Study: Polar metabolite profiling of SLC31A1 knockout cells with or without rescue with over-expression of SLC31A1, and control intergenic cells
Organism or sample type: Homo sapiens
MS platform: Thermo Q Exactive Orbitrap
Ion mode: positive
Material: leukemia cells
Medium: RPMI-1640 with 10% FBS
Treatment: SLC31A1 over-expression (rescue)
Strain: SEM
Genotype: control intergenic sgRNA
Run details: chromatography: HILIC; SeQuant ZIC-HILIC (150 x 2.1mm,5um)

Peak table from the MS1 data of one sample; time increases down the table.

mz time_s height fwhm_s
143.093 67 5.4e5 8
153.066 67 5.3e5 7
182.129 67 5.3e5 7
249.146 67 5.3e5 8
114.055 67 5.3e5 7
230.104 67 5.2e5 10
203.104 67 5.2e5 8
217.108 67 5.1e5 7
249.110 67 5.1e5 13
243.135 67 5.1e5 7
273.146 67 5.1e5 8
237.098 67 5.1e5 11
197.140 67 4.9e5 13
171.076 67 4.9e5 11
219.099 67 4.9e5 8
168.088 67 4.7e5 11
173.092 67 4.6e5 15
157.061 67 4.5e5 8
129.077 67 4.5e5 7
241.119 67 4.4e5 7
245.151 67 4.4e5 7
200.093 67 4.3e5 7
271.130 67 4.2e5 8
238.094 67 4.1e5 28
138.077 67 4.1e5 8
208.108 67 4.1e5 7
91.050 67 4.0e5 7
153.102 67 4.0e5 7
239.149 67 4.0e5 7
249.135 67 3.8e5 11
111.079 67 3.8e5 26
207.099 67 3.7e5 8
136.051 67 3.7e5 8
256.131 67 3.5e5 13
274.141 67 3.5e5 8
129.139 67 3.5e5 7
218.140 67 3.5e5 13
244.130 67 3.3e5 8
174.077 67 3.2e5 7
248.151 67 3.1e5 10
